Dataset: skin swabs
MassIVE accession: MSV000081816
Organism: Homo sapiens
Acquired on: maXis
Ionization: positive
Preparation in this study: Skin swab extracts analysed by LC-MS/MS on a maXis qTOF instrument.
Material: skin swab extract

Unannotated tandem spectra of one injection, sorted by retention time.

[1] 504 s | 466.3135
strong (>30%): 466.320
medium (5-30%): 89.059 95.088 98.985 177.115 188.100 226.123 455.334 463.368
weak (<5%): 133.086 169.190 195.107 217.109 265.162 297.088 311.211 344.888 464.351

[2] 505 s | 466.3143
strong (>30%): 85.107 89.060 133.082 169.198 197.066 227.860 228.106 234.068 264.097 265.020 270.309 276.147 310.031 350.030 397.778 419.236 463.361 464.351

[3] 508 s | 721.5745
strong (>30%): 145.123
medium (5-30%): 89.061 146.127 209.115 217.179 270.284 290.253 718.516
weak (<5%): 199.164 232.150 235.173 370.260 371.246 505.337 553.393 717.552 719.000 719.509

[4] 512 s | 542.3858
strong (>30%): 81.030 115.112 173.153 214.155
medium (5-30%): 101.096 117.091 174.157 185.132 231.196 233.175 243.175 289.239 311.215 347.279 369.260 371.250 429.281 430.280

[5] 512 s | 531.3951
strong (>30%): 115.112 117.090 173.154 175.132 291.215
medium (5-30%): 99.083 115.077 116.114 119.095 158.128 173.181 177.099 233.176 234.177 349.261
weak (<5%): 174.034 175.168 232.182

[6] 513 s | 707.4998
strong (>30%): 707.507
medium (5-30%): 704.538
weak (<5%): 99.101 127.149 174.126 197.116 213.111 233.176 256.158 329.188 387.239 429.294 445.277 502.888 621.401 622.390 703.533 705.536

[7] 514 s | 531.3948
strong (>30%): 115.111 117.090 173.152 175.133 233.176
medium (5-30%): 87.043 99.081 101.096 115.071 118.091 157.120 267.053 271.903 292.218 309.221 346.087 529.409 531.388

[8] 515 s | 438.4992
strong (>30%): 438.504
weak (<5%): 82.945 107.968 123.116 138.096 214.249 227.191 228.272 241.098 257.099 259.173 270.317 286.096 393.812 395.340 419.320 423.361 436.195

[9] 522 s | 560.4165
strong (>30%): 115.112 117.091 173.157 233.176
medium (5-30%): 101.095 116.118 118.096 158.121 174.157 175.131 204.153 228.121 231.191 291.221 292.224 349.259 367.274 407.306

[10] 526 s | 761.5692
strong (>30%): 761.575
weak (<5%): 101.064 101.095 103.075 159.132 173.152 175.075 233.177 261.237 271.152 465.354 513.379 585.447 679.447 703.132 758.525 758.622 759.557

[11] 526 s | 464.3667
strong (>30%): 151.096 163.144 171.086 227.100 232.110 259.242 266.024 268.299 270.137 277.107 298.344 372.108 386.343 406.002 419.311 461.337
medium (5-30%): 239.148 448.071

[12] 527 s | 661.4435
strong (>30%): 661.452
medium (5-30%): 117.089 260.926 277.030 284.823 298.337 363.329 469.323 499.200 640.418 658.962 659.490
weak (<5%): 257.220 299.196 302.808 411.283 604.726 640.940

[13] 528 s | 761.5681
strong (>30%): 761.571
medium (5-30%): 233.177
weak (<5%): 103.074 228.129 229.119 291.198 316.194 323.114 404.792 413.239 425.303 447.309 460.303 481.251 607.353 702.790 757.526 758.602

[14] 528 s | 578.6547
strong (>30%): 578.657
medium (5-30%): 103.075 165.042 173.155 201.153 242.988 285.806 296.291 319.806 326.378 332.167 442.298 494.719 571.912
weak (<5%): 175.143 410.928 436.366 575.903

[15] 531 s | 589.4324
strong (>30%): 115.111 117.091 175.131
medium (5-30%): 101.094 116.113 118.094 173.155 174.161 175.109 206.146 233.176 235.186 256.125 270.246 349.256 361.193 587.466 587.546

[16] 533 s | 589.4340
strong (>30%): 115.075 115.111 117.090 173.154 175.132 233.177
medium (5-30%): 97.061 101.094 116.083 173.116 174.156 231.196 234.178 291.219 349.258 407.297 465.340 587.580

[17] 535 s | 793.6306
strong (>30%): 145.122
medium (5-30%): 117.090 171.096 173.152 175.136 217.179 218.184 233.177 289.235 349.257 465.343 773.557 791.976
weak (<5%): 227.235 231.204 263.211 611.416 713.443

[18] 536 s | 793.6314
strong (>30%): 115.112 117.091 145.122 173.157 175.132 228.121 443.194 526.857 611.848 762.437 780.482
medium (5-30%): 456.310 486.367 541.382 558.903 682.769 684.446 729.414

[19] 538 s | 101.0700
strong (>30%): 101.071
medium (5-30%): 90.947

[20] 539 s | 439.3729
strong (>30%): 439.376
medium (5-30%): 95.088 109.099 187.234 437.244
weak (<5%): 81.069 83.111 204.085 214.263 262.842 270.311 354.965 356.787 372.733 436.401

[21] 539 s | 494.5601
strong (>30%): 494.567
medium (5-30%): 145.120 228.120 270.317 471.796 489.804
weak (<5%): 197.150 215.115 274.804 299.348 309.822 342.134 366.245 381.807 455.801 465.777 487.819 492.399

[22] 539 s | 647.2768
strong (>30%): 479.374 480.373
medium (5-30%): 101.097 117.089 159.095 175.137 184.211 185.114 189.142 190.890 201.169 281.251 334.199 405.245 469.296 564.342 582.910 638.296

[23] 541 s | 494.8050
strong (>30%): 98.987 113.965 228.122 243.294 269.306 270.314 273.800 274.790 278.285 309.108 408.778 465.785 476.379 489.804 492.292
medium (5-30%): 228.795 318.796 464.047

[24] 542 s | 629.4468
strong (>30%): 115.110 117.092 173.154 233.174 289.237
medium (5-30%): 159.138 175.137 214.155 231.199 234.174 255.167 311.217 331.217 347.283 372.236 429.292 543.393 627.498

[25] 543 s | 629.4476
strong (>30%): 115.112 173.154 231.194
medium (5-30%): 81.032 101.098 117.091 174.158 175.131 214.157 233.175 272.195 289.238 301.220 347.277 369.265 427.302 429.277 445.316

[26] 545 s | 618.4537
strong (>30%): 115.112 117.090 173.154 175.133 233.172
medium (5-30%): 82.948 101.095 115.075 116.118 118.093 173.117 176.135 228.120 231.196 291.217 349.251 407.308 616.583

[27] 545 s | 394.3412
strong (>30%): 138.049 228.120 228.157
medium (5-30%): 161.128 239.835 326.910 353.935 377.314

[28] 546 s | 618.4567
strong (>30%): 115.112 117.091 173.152 175.132 233.176
medium (5-30%): 101.092 102.098 116.114 118.097 173.115 174.161 215.161 231.165 231.197 291.215 367.275 483.337 616.575

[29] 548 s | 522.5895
strong (>30%): 107.956 197.040 242.846 298.343 299.060 306.041 354.902 360.840 426.759 464.301 520.434 520.583

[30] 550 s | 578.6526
strong (>30%): 578.658
medium (5-30%): 99.082 101.067 190.900 211.238 228.122 228.202 233.177 280.276 294.889 313.274 435.384 463.296 479.817 532.421 537.538 575.379 576.635

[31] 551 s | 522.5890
strong (>30%): 98.981 198.155 224.073 228.123 235.210 269.214 278.008 296.888 303.838 309.120 408.751 439.280 453.383 474.067 478.985 480.902 519.347 520.604

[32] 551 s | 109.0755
strong (>30%): 109.076
medium (5-30%): 109.099

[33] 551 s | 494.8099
strong (>30%): 150.028 208.890 270.319 274.797 283.824 318.798 352.356 361.785 369.298 381.805 408.791 440.986 465.784 471.817 475.402 478.467 489.811 493.294

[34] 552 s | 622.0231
strong (>30%): 622.026
medium (5-30%): 117.154 208.965 215.190 228.129 249.898 296.264 325.318 367.212 393.964 452.323 467.344 475.988 531.683 535.989 540.001 619.437 620.085

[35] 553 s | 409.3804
strong (>30%): 409.387
medium (5-30%): 109.098 111.114 121.101 124.123 135.116 165.933 189.165 203.180 205.200 211.963 219.205 245.227 257.225 284.812 287.268 325.301 390.379

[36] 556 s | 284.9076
strong (>30%): 111.081 215.891 220.867 228.124 243.884 245.876 256.891 261.900 262.911
medium (5-30%): 183.199 202.856 224.203 228.907 229.152 232.870 233.904 239.882 255.108

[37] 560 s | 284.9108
strong (>30%): 215.890 217.888 228.120 233.898 243.883 261.900 279.908
medium (5-30%): 116.970 161.078 202.878 227.103 232.869 244.890 256.894 258.908 261.865 263.885 283.302

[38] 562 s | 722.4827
strong (>30%): 327.079 439.204 495.268 551.328 607.393 663.454 664.456
medium (5-30%): 117.089 383.145 440.210 488.977 496.273 497.276 552.327 608.396 665.463 685.431
weak (<5%): 720.528

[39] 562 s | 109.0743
strong (>30%): 109.076
medium (5-30%): 98.510

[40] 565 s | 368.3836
strong (>30%): 368.386
medium (5-30%): 178.104 189.016 194.849 213.039 226.144 228.119 229.009 259.030 278.969 287.206 324.014 342.835 349.172 358.178 366.008
weak (<5%): 366.373

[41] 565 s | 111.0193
strong (>30%): 85.037 92.896 100.012

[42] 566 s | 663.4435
strong (>30%): 117.093 175.132 194.124 206.137 231.191 332.244 383.136 383.173 419.931 439.204 440.201 495.263 496.264 497.278 551.321 555.432 607.401 608.389

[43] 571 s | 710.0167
strong (>30%): 115.113 173.155 687.501 710.016
medium (5-30%): 157.120 175.132 231.190 232.232 327.076 341.769 385.254 531.900 589.090 595.435 663.466 706.987 707.485 708.069

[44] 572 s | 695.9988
strong (>30%): 173.154 696.005
medium (5-30%): 81.031 115.110 117.095 175.130 185.133 231.198 232.194 243.174 291.250 299.056 308.724 388.274 394.407 405.326 406.993 694.022

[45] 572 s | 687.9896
strong (>30%): 115.111 117.088 173.154 175.132 185.135 214.154 231.196 233.171 301.217 301.721 347.285 348.275 559.387
medium (5-30%): 159.138 307.247 427.322 505.326 649.402

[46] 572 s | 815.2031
strong (>30%): 299.060 355.069 356.059 356.090 357.067 371.247
medium (5-30%): 225.040 281.042 326.957 359.032 431.080 503.103 577.130 678.438 715.951 726.110 735.497 795.291

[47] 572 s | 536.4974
strong (>30%): 172.862 228.120 265.267 273.793 274.801 282.273 318.795 319.787 336.802 363.799 408.794 471.788 487.811 489.809
medium (5-30%): 107.089 245.804 271.798 291.805

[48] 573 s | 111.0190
strong (>30%): 110.075 111.019 111.054 111.091

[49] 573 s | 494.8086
strong (>30%): 183.215 184.207 199.818 246.810 253.177 257.803 262.866 265.189 268.298 270.314 316.838 319.797 336.808 363.784 471.791 475.402 489.804
medium (5-30%): 252.139

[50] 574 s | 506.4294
strong (>30%): 183.211 265.193
medium (5-30%): 98.982 127.138 176.138 176.993 261.042 264.037 267.207 295.047 316.817 424.966 443.827 444.137 447.400 464.992 468.196 503.415

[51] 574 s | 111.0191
strong (>30%): 88.005 97.011 100.857 109.020 111.021

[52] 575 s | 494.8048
strong (>30%): 318.794 408.790 471.802 489.803
medium (5-30%): 127.097 191.019 201.812 221.121 244.828 288.069 319.795 325.115 326.264 381.955 402.810 405.033 453.796 475.398

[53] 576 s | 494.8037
strong (>30%): 172.862 181.053 226.129 229.124 243.233 252.878 262.802 318.803 327.214 363.797 366.834 408.798 427.838 447.391 475.393 487.813 489.801 491.810

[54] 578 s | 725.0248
strong (>30%): 115.113 173.155 231.199 725.030
medium (5-30%): 99.078 115.138 117.098 174.154 189.152 233.175 310.230 315.231 351.689 430.291 661.440 683.958 686.067 721.496

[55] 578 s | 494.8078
strong (>30%): 318.797 336.801 363.790 471.789 487.809 489.804
medium (5-30%): 185.135 199.800 265.194 268.269 273.798 280.040 280.885 298.340 308.808 341.107 379.794 492.444

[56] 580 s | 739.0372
strong (>30%): 115.111 736.551 737.067 739.044
medium (5-30%): 117.090 120.973 173.152 187.994 232.197 347.274 355.178 540.141 621.424 698.457 714.531 717.507 728.049 735.494

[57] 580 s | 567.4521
strong (>30%): 282.276 564.643
medium (5-30%): 115.110 268.121 283.279 293.164 299.314 310.316 311.316 312.971 327.340 342.020 384.029 548.032 565.376 565.566 565.612 565.642

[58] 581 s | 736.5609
strong (>30%): 115.113 117.092 173.156 231.192 733.504 736.560
medium (5-30%): 174.148 176.134 232.194 243.173 286.278 301.225 349.250 423.342 689.638 729.053 734.479 734.589

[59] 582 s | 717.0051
strong (>30%): 101.097 115.111 173.153 243.177
medium (5-30%): 116.114 117.093 157.125 174.140 175.133 214.156 231.191 233.171 234.180 249.245 289.248 301.220 347.275 387.270

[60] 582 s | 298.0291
strong (>30%): 198.070 216.017 221.876 229.004 229.958 231.956 235.892 237.878 239.128 249.897 249.964 258.046 260.026 262.047 280.066 281.249 282.060 296.299
